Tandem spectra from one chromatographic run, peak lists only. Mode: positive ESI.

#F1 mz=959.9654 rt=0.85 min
<pre>
223.274; 54
239.222; 162
385.817; 270
581.507; 288
626.157; 324
670.890; 261
701.270; 360
769.991; 225
771.151; 288
799.816; 387
800.824; 487
844.467; 324
873.209; 135
881.031; 216
894.778; 324
909.184; 216
940.377; 288
959.970; 1000
</pre>

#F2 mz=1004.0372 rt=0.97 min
<pre>
259.127; 319
422.330; 225
422.932; 87
422.973; 72
423.784; 116
506.817; 377
511.785; 43
518.058; 43
580.836; 145
588.608; 145
590.469; 312
623.784; 384
686.622; 159
730.994; 116
749.600; 152
766.764; 319
871.393; 181
872.045; 203
909.262; 181
922.018; 203
943.998; 1000
945.003; 232
945.995; 268
953.742; 101
962.194; 65
</pre>

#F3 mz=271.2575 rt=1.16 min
<pre>
103.054; 406
115.071; 390
116.075; 423
138.132; 98
139.111; 382
156.073; 244
157.097; 73
158.963; 276
159.134; 236
207.174; 203
207.252; 374
211.202; 293
229.214; 1000
233.235; 325
252.105; 325
265.173; 49
269.135; 244
269.158; 293
</pre>

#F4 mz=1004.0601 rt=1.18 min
<pre>
208.063; 327
312.192; 354
456.744; 265
497.216; 168
637.162; 186
640.451; 53
791.557; 310
890.069; 106
928.562; 53
942.325; 248
943.994; 1000
945.010; 212
945.995; 301
957.070; 274
990.000; 257
993.084; 133
</pre>

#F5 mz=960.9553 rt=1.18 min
<pre>
244.083; 900
321.938; 1000
422.216; 740
422.813; 500
442.438; 120
607.023; 580
630.282; 680
631.792; 680
641.711; 600
665.005; 440
678.966; 120
776.067; 440
794.399; 480
820.812; 980
865.920; 440
874.174; 560
915.189; 520
920.719; 360
928.301; 640
958.277; 760
958.992; 880
960.964; 840
</pre>

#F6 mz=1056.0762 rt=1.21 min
<pre>
114.935; 241
132.898; 389
532.917; 167
561.213; 287
564.348; 194
593.297; 324
616.987; 120
677.976; 250
693.125; 454
712.201; 176
756.887; 370
788.509; 435
850.052; 306
871.428; 194
943.949; 370
944.006; 1000
944.942; 102
946.001; 176
965.097; 93
1019.963; 454
</pre>

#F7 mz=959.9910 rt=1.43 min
<pre>
91.052; 111
304.896; 537
367.005; 648
406.963; 500
475.200; 945
581.167; 574
602.978; 537
611.305; 556
632.908; 111
655.967; 722
670.967; 1000
702.230; 482
746.878; 704
779.987; 574
788.777; 500
805.669; 389
845.879; 371
914.707; 704
943.963; 537
948.475; 556
</pre>

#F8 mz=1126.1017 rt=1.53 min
<pre>
135.022; 195
146.055; 266
188.070; 1000
189.073; 266
190.068; 188
205.101; 656
398.261; 156
544.776; 133
566.933; 289
648.089; 180
677.976; 211
853.246; 195
858.410; 492
922.000; 500
922.065; 180
922.989; 266
924.212; 156
943.975; 172
949.143; 266
974.785; 188
977.832; 195
992.657; 367
998.126; 141
1078.305; 258
</pre>

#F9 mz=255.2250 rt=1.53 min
<pre>
88.005; 480
95.087; 400
97.064; 350
111.116; 430
121.094; 320
125.098; 370
136.118; 370
143.106; 400
147.045; 490
149.133; 270
153.133; 280
157.119; 440
163.146; 370
164.923; 410
167.149; 140
177.162; 500
195.181; 360
213.007; 270
213.914; 520
215.194; 460
219.209; 1000
229.217; 530
235.970; 250
236.007; 510
237.222; 360
238.140; 320
</pre>

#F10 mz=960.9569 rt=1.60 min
<pre>
462.701; 646
480.298; 662
532.182; 523
591.059; 92
628.330; 508
642.791; 446
749.208; 539
789.655; 831
796.223; 338
828.081; 508
835.894; 215
866.278; 92
958.013; 338
960.947; 1000
</pre>

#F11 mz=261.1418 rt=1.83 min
<pre>
118.082; 256
132.102; 1000
134.154; 239
134.172; 145
169.017; 299
198.112; 376
203.107; 188
204.101; 299
213.077; 436
216.109; 333
217.135; 273
218.139; 342
229.054; 282
241.107; 333
242.143; 214
243.229; 350
244.120; 632
245.067; 350
245.116; 248
253.960; 231
259.134; 248
261.143; 1000
</pre>

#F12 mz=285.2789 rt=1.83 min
<pre>
123.102; 532
143.147; 369
172.074; 441
191.167; 324
220.216; 225
225.228; 414
229.121; 469
243.235; 406
244.232; 324
246.893; 333
257.244; 279
258.251; 378
261.240; 189
266.247; 297
275.262; 279
283.264; 288
285.277; 1000
</pre>

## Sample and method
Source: Homo sapiens
Instrument: maXis
Preparation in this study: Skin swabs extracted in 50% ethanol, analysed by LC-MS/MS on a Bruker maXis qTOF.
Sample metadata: time: day 6; material: facial skin swab
Dataset: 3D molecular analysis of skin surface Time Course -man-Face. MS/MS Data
